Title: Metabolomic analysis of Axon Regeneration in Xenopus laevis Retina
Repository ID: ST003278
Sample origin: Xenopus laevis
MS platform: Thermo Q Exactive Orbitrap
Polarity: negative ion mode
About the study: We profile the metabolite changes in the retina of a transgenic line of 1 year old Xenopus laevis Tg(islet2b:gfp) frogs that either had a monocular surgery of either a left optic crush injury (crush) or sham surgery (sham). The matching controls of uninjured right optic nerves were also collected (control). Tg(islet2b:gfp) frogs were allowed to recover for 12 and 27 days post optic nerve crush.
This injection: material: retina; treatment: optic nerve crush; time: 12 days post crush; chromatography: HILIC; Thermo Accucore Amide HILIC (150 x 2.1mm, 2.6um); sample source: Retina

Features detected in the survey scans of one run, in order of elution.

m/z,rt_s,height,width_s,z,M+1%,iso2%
102.901,135,1.2e4,5,-,-,-
156.872,135,1.1e4,14,-,-,-
181.899,135,1.0e4,6,-,-,-
233.827,135,9.8e3,15,-,-,-
87.711,135,9.1e3,26,-,-,-
233.931,135,7.5e3,5,-,-,-
215.868,135,7.2e3,7,-,-,-
267.813,135,5.9e3,13,-,-,-
265.750,135,5.7e3,17,-,-,-
162.981,136,2.0e5,40,-,-,-
144.991,136,1.3e5,7,-,-,-
178.977,136,6.2e4,23,-,-,-
789.383,136,8.7e3,14,-,-,-
84.989,136,6.5e3,25,-,-,-
224.982,136,6.2e3,8,-,-,-
267.748,137,1.2e4,7,-,-,-
423.223,137,5.7e3,12,-,-,-
224.803,138,3.7e4,3,-,-,-
87.714,138,1.2e4,18,-,-,-
91.876,138,9.7e3,9,-,-,-
436.072,138,9.7e3,19,-,-,-
87.712,138,7.9e3,5,-,-,-
315.734,138,7.3e3,5,-,-,-
193.815,140,6.9e4,9,-,-,-
68.994,141,6.8e4,16,-,-,-
194.988,141,5.6e4,39,-,-,-
362.970,141,2.2e4,9,-,-,-
112.987,141,1.8e4,6,-,-,-
499.283,141,5.8e3,12,-,-,-
82.971,142,1.8e5,13,-,-,-
138.859,142,8.2e4,4,-,-,-
192.928,142,8.9e3,4,-,-,-
189.858,145,2.6e5,4,-,-,-
139.001,145,1.3e5,3,-,-,-
142.896,145,1.1e5,5,-,-,-
260.141,145,9.1e4,5,-,-,-
198.808,145,5.1e4,8,-,-,-
126.880,145,4.1e4,9,-,-,-
172.100,145,3.0e4,5,-,-,-
172.096,145,2.8e4,7,-,-,-
172.103,145,2.0e4,14,-,-,-
172.062,145,1.7e4,9,-,-,-
141.867,145,1.5e4,9,-,-,-
159.866,145,1.4e4,7,-,-,-
223.002,145,9.9e3,15,-,-,-
173.108,145,9.1e3,12,-,-,-
158.846,146,1.0e5,6,-,-,-
176.817,146,6.9e4,6,-,-,-
328.128,146,5.1e4,6,-,-,-
257.819,146,4.5e4,6,-,-,-
163.839,146,3.7e4,7,-,-,-
314.113,146,3.5e4,6,-,-,-
118.004,146,3.3e4,13,-,-,-
321.103,146,2.1e4,5,-,-,-
316.801,146,2.1e4,8,-,-,-
121.003,146,1.7e4,9,-,-,-
259.816,146,1.7e4,14,-,-,-
178.880,147,2.7e5,7,-,-,-
345.184,147,2.6e5,5,1,22,-
82.971,147,2.5e5,14,-,-,-
189.931,147,2.2e5,5,-,-,-
139.001,147,2.0e5,3,-,-,-
305.964,147,2.0e5,5,-,-,-
142.896,147,2.0e5,3,-,-,-
193.815,147,2.0e5,5,-,-,-
125.899,147,2.0e5,5,-,-,-
170.870,147,1.9e5,5,-,-,-
260.141,147,1.8e5,3,1,19,-
307.961,147,1.8e5,5,1,8,42
148.007,147,1.8e5,5,-,-,-
186.001,147,1.8e5,5,-,-,-
381.160,147,1.7e5,5,1,21,39
232.109,147,1.7e5,5,1,10,-
146.938,147,1.6e5,6,-,-,-
172.867,147,1.5e5,5,-,-,-
180.973,147,1.4e5,5,-,-,-
128.959,147,1.3e5,5,-,-,-
135.970,147,1.3e5,5,-,-,-
227.794,147,1.3e5,6,1,15,33
235.926,147,1.3e5,10,-,-,-
180.878,147,1.2e5,6,-,-,-
118.013,147,1.2e5,4,-,-,-
182.896,147,1.2e5,5,-,-,-
246.125,147,1.2e5,5,1,15,-
125.898,147,1.1e5,5,-,-,-
107.993,147,1.1e5,4,-,-,-
244.807,147,1.0e5,10,-,-,-
205.839,147,1.0e5,5,-,-,-
386.075,147,1.0e5,12,1,12,-
144.894,147,9.8e4,4,-,-,-
246.805,147,9.5e4,10,-,-,-
178.815,147,9.1e4,5,-,-,-
207.836,147,8.7e4,5,-,-,-
102.956,147,8.6e4,4,-,-,-
231.071,147,8.1e4,5,-,-,-
248.961,147,8.0e4,5,-,-,-
105.959,147,7.6e4,6,-,-,-
219.091,147,7.4e4,4,-,-,-
98.906,147,7.4e4,4,-,-,-
105.018,147,7.4e4,4,-,-,-
594.323,147,7.1e4,6,1,21,-
129.975,147,6.6e4,5,-,-,-
298.943,147,6.6e4,10,-,-,-
336.078,147,6.3e4,6,-,-,-
312.731,147,6.3e4,7,-,-,-
206.013,147,6.3e4,12,-,-,-
127.896,147,6.3e4,5,-,-,-
255.822,147,6.2e4,6,-,-,-
166.833,147,6.1e4,6,-,-,-
188.933,147,6.0e4,5,-,-,-
146.907,147,6.0e4,6,-,-,-
314.729,147,5.7e4,5,-,-,-
191.855,147,5.7e4,6,-,-,-
107.985,147,5.6e4,9,-,-,-
214.880,147,5.5e4,5,-,-,-
228.994,147,5.4e4,6,-,-,-
264.136,147,5.4e4,7,-,-,-
222.080,147,5.4e4,6,-,-,-
422.230,147,5.4e4,6,-,-,-
336.859,147,5.0e4,4,-,-,-
287.152,147,4.8e4,7,-,-,-
121.912,147,4.7e4,7,-,-,-
179.902,147,4.5e4,6,-,-,-
152.925,147,4.4e4,6,-,-,-
236.096,147,4.2e4,5,1,22,50
165.902,147,4.2e4,12,-,-,-
117.018,147,4.2e4,8,-,-,-
144.893,147,4.2e4,6,-,-,-
89.023,147,4.2e4,4,-,-,-
316.948,147,4.1e4,8,-,-,-
218.817,147,4.1e4,6,-,-,-
248.803,147,4.0e4,7,-,-,-
265.148,147,4.0e4,12,-,-,-
108.935,147,3.9e4,4,-,-,-
258.916,147,3.9e4,5,-,-,-
300.097,147,3.8e4,5,-,-,-
311.169,147,3.7e4,12,-,-,-
185.865,147,3.7e4,5,-,-,-
298.097,147,3.7e4,10,-,-,-
326.830,147,3.6e4,6,-,-,-
158.978,147,3.5e4,6,-,-,-
220.814,147,3.4e4,10,-,-,-
100.904,147,3.4e4,5,-,-,-
182.988,147,3.3e4,6,-,-,-
231.932,147,3.3e4,7,-,-,-
339.200,147,3.2e4,9,-,-,-
194.924,147,3.1e4,4,-,-,-
419.221,147,3.1e4,6,-,-,-
310.734,147,3.1e4,13,-,-,-
148.906,147,3.1e4,7,-,-,-
167.900,147,3.0e4,6,-,-,-
204.944,147,3.0e4,5,-,-,-
156.873,147,3.0e4,7,-,-,-
128.877,147,3.0e4,7,-,-,-
191.928,147,2.9e4,5,-,-,-
145.941,147,2.9e4,6,-,-,-
146.891,147,2.9e4,6,-,-,-
433.236,147,2.9e4,6,-,-,-
248.887,147,2.8e4,12,-,-,-
169.873,147,2.8e4,6,-,-,-
181.899,147,2.8e4,13,-,-,-
277.131,147,2.8e4,5,-,-,-
100.903,147,2.8e4,5,-,-,-
138.019,147,2.7e4,6,-,-,-
156.996,147,2.7e4,5,-,-,-
174.864,147,2.7e4,7,-,-,-
209.061,147,2.7e4,6,-,-,-
418.081,147,2.7e4,12,-,-,-
162.902,147,2.6e4,10,-,-,-
146.965,147,2.6e4,8,-,-,-
170.944,147,2.6e4,7,-,-,-
405.205,147,2.5e4,4,-,-,-
438.244,147,2.5e4,13,-,-,-
252.109,147,2.4e4,5,-,-,-
432.097,147,2.3e4,14,-,-,-
157.967,147,2.3e4,10,-,-,-
224.077,147,2.1e4,4,-,-,-
114.016,147,2.1e4,6,-,-,-
384.936,147,2.1e4,8,-,-,-
293.177,147,2.1e4,8,-,-,-
368.084,147,2.1e4,8,-,-,-
110.999,147,2.1e4,7,-,-,-
335.862,147,2.1e4,7,-,-,-
484.264,147,2.0e4,14,-,-,-
249.099,147,2.0e4,9,-,-,-
270.065,147,2.0e4,7,-,-,-
498.280,147,2.0e4,27,-,-,-
316.727,147,2.0e4,6,-,-,-
318.087,147,2.0e4,12,-,-,-
332.922,147,1.9e4,7,-,-,-
140.985,147,1.9e4,5,-,-,-
224.827,147,1.9e4,14,-,-,-
131.035,147,1.9e4,12,-,-,-
87.716,147,1.9e4,6,-,-,-
87.715,147,1.8e4,6,-,-,-
144.056,147,1.7e4,9,-,-,-
300.032,147,1.7e4,8,-,-,-
154.923,147,1.7e4,4,-,-,-
124.954,147,1.7e4,6,-,-,-
267.748,147,1.5e4,14,-,-,-
232.764,147,1.5e4,7,-,-,-
352.073,147,1.5e4,12,-,-,-
789.420,147,1.4e4,13,-,-,-
233.931,147,1.4e4,8,-,-,-
297.153,147,1.4e4,15,-,-,-
284.081,147,1.4e4,7,-,-,-
87.713,147,1.3e4,6,-,-,-
326.188,147,1.3e4,9,-,-,-
240.855,147,1.3e4,8,-,-,-
249.942,147,1.3e4,6,-,-,-
287.078,147,1.2e4,15,-,-,-
215.132,147,1.2e4,10,-,-,-
512.295,147,1.2e4,16,-,-,-
227.130,147,1.2e4,14,-,-,-
269.746,147,1.1e4,14,-,-,-
179.862,147,1.1e4,8,-,-,-
373.215,147,1.1e4,10,-,-,-
157.063,147,8.7e3,12,-,-,-
150.002,147,8.5e3,10,-,-,-
131.989,147,8.5e3,7,-,-,-
87.710,148,2.0e4,5,-,-,-
110.933,148,1.4e4,6,-,-,-
273.827,148,1.2e4,10,-,-,-
214.833,149,1.3e4,10,-,-,-
212.834,149,1.1e4,13,-,-,-
138.859,151,2.5e5,4,-,-,-
129.975,151,7.5e4,5,-,-,-
201.802,152,2.7e5,4,-,-,-
172.083,152,2.4e5,4,-,-,-
123.901,152,2.3e5,7,-,-,-
84.950,152,2.3e5,4,-,-,-
180.899,152,2.2e5,4,-,-,-
172.092,152,1.8e5,5,-,-,-
345.184,152,1.7e5,4,-,-,-
170.870,152,1.4e5,4,-,-,-
189.931,152,1.2e5,3,-,-,-
215.138,152,1.2e5,4,-,-,-
139.001,152,1.1e5,3,-,-,-
172.093,152,1.0e5,5,-,-,-
128.959,152,9.4e4,4,-,-,-
158.846,152,8.8e4,4,-,-,-
187.107,152,8.5e4,4,-,-,-
172.867,152,8.3e4,4,-,-,-
307.961,152,8.1e4,4,-,-,-
172.084,152,7.9e4,5,-,-,-
178.815,152,6.0e4,4,-,-,-
192.929,152,5.8e4,4,-,-,-
207.837,152,5.7e4,5,-,-,-
176.817,152,5.0e4,4,-,-,-
257.053,152,4.9e4,4,-,-,-
255.822,152,4.9e4,4,-,-,-
257.819,152,4.5e4,4,-,-,-
161.842,152,4.4e4,5,-,-,-
179.902,152,3.8e4,4,-,-,-
325.185,152,3.8e4,6,-,-,-
84.008,152,3.7e4,4,-,-,-
172.148,152,3.6e4,4,-,-,-
158.978,152,3.5e4,5,-,-,-
75.008,152,3.4e4,4,-,-,-
135.075,152,3.2e4,4,-,-,-
172.028,152,3.1e4,4,-,-,-
191.855,152,3.1e4,4,-,-,-
172.096,152,3.1e4,5,-,-,-
200.805,152,2.8e4,4,-,-,-
88.003,152,2.7e4,5,-,-,-
203.799,152,2.4e4,4,-,-,-
89.023,152,2.3e4,4,-,-,-
185.865,152,2.3e4,5,-,-,-
129.055,152,2.1e4,4,-,-,-
321.103,152,2.1e4,5,-,-,-
209.833,152,2.0e4,5,-,-,-
145.050,152,2.0e4,14,-,-,-
164.102,152,2.0e4,4,-,-,-
284.081,152,1.9e4,5,-,-,-
222.830,152,1.7e4,5,-,-,-
158.072,152,1.7e4,13,-,-,-
104.953,152,1.6e4,12,-,-,-
92.974,152,1.5e4,3,-,-,-
131.034,152,1.5e4,23,-,-,-
441.681,152,1.5e4,17,-,-,-
115.003,152,1.4e4,4,-,-,-
210.884,152,1.3e4,12,-,-,-
241.758,152,1.2e4,14,-,-,-
215.868,152,1.2e4,10,-,-,-
87.008,152,1.2e4,4,-,-,-
222.811,152,1.2e4,8,-,-,-
439.685,152,1.1e4,5,-,-,-
165.019,152,9.5e3,14,-,-,-
239.760,152,9.2e3,15,-,-,-
87.715,152,8.7e3,7,-,-,-
87.716,152,8.6e3,6,-,-,-
116.034,152,8.4e3,5,-,-,-
248.973,152,7.0e3,17,-,-,-
153.991,154,2.3e4,5,-,-,-
225.897,154,1.3e4,13,-,-,-
231.829,154,1.0e4,8,-,-,-
157.059,154,9.9e3,5,-,-,-
443.679,154,9.9e3,18,-,-,-
87.712,154,9.1e3,14,-,-,-
251.115,154,6.0e3,6,-,-,-
245.989,154,5.9e3,8,-,-,-
181.860,154,5.5e3,6,-,-,-
167.836,155,7.2e3,9,-,-,-
82.971,157,1.4e5,4,-,-,-
136.861,160,1.6e5,6,-,-,-
164.835,160,1.4e5,4,-,-,-
189.857,160,1.1e5,4,-,-,-
138.859,160,8.9e4,4,-,-,-
172.083,160,6.4e4,4,-,-,-
142.896,160,4.8e4,6,-,-,-
173.094,160,5.8e3,7,-,-,-
82.953,161,2.5e5,8,-,-,-
82.971,161,1.2e5,7,-,-,-
172.109,161,1.9e4,6,-,-,-
112.987,162,1.0e4,6,-,-,-
128.959,163,5.5e4,7,-,-,-
164.004,163,2.1e4,9,-,-,-
87.712,164,1.0e4,9,-,-,-
789.466,164,9.1e3,6,-,-,-
87.719,164,8.3e3,8,-,-,-
105.018,167,1.8e5,6,-,-,-
180.899,167,1.5e5,9,-,-,-
180.973,167,1.3e5,4,-,-,-
107.993,167,1.2e5,4,-,-,-
142.896,167,1.1e5,5,-,-,-
189.931,167,9.2e4,12,-,-,-
129.975,167,7.8e4,8,-,-,-
135.970,167,6.3e4,9,-,-,-
180.878,167,6.1e4,7,-,-,-
386.075,167,5.9e4,4,-,-,-
248.961,167,5.8e4,4,-,-,-
298.943,167,4.9e4,4,-,-,-
222.080,167,3.8e4,4,-,-,-
218.817,167,3.1e4,15,-,-,-
236.096,167,3.0e4,4,-,-,-
172.065,167,2.9e4,5,-,-,-
439.685,167,2.4e4,7,-,-,-
418.081,167,2.3e4,7,-,-,-
118.930,167,1.6e4,9,-,-,-
368.084,167,1.2e4,5,-,-,-
287.078,167,1.1e4,5,-,-,-
82.971,168,2.0e5,4,-,-,-
138.859,168,1.9e5,6,-,-,-
260.141,168,8.1e4,5,-,-,-
156.056,168,7.1e4,5,-,-,-
419.221,168,2.0e4,6,-,-,-
140.985,168,1.4e4,4,-,-,-
121.003,168,1.1e4,6,-,-,-
376.813,168,9.5e3,7,-,-,-
187.861,169,1.4e5,8,-,-,-
260.141,171,2.2e5,4,1,18,-
232.109,171,1.9e5,7,-,-,-
421.227,171,1.9e5,6,1,26,9
205.839,171,1.8e5,6,-,-,-
128.959,171,1.7e5,7,-,-,-
148.006,171,1.5e5,7,-,-,-
207.836,171,1.5e5,6,-,-,-
305.964,171,1.5e5,6,-,-,-
246.125,171,1.3e5,6,1,13,-
381.160,171,1.2e5,5,1,29,37
180.972,171,9.5e4,8,-,-,-
164.004,171,6.7e4,10,-,-,-
248.961,171,6.5e4,4,-,-,-
219.090,171,6.0e4,6,-,-,-
246.805,171,5.9e4,7,-,-,-
127.896,171,5.7e4,4,-,-,-
298.943,171,5.0e4,10,-,-,-
231.071,171,4.9e4,13,-,-,-
336.078,171,4.7e4,12,-,-,-
433.236,171,4.5e4,4,-,-,-
321.103,171,4.3e4,5,-,-,-
287.152,171,4.1e4,13,-,-,-
309.958,171,4.1e4,13,-,-,-
156.996,171,3.1e4,6,-,-,-
300.097,171,3.1e4,8,-,-,-
314.729,171,3.1e4,5,-,-,-
220.814,171,3.1e4,10,-,-,-
270.065,171,3.0e4,6,-,-,-
191.928,171,2.8e4,4,-,-,-
138.005,171,2.7e4,6,-,-,-
314.113,171,2.5e4,12,-,-,-
153.991,171,2.4e4,3,-,-,-
269.987,171,2.2e4,4,-,-,-
146.891,171,2.2e4,10,-,-,-
180.812,171,2.2e4,12,-,-,-
248.802,171,2.2e4,5,-,-,-
252.109,171,1.8e4,6,-,-,-
238.858,171,1.7e4,7,-,-,-
159.869,172,2.7e5,6,-,-,-
193.815,172,2.1e5,6,-,-,-
165.000,172,1.9e5,6,-,-,-
170.870,172,1.7e5,6,-,-,-
125.899,172,1.6e5,6,-,-,-
178.880,172,1.6e5,9,-,-,-
125.898,172,1.0e5,8,-,-,-
307.961,172,9.0e4,6,-,-,-
139.001,172,8.6e4,8,-,-,-
311.169,172,4.6e4,9,-,-,-
298.097,172,4.1e4,10,-,-,-
145.941,172,3.7e4,9,-,-,-
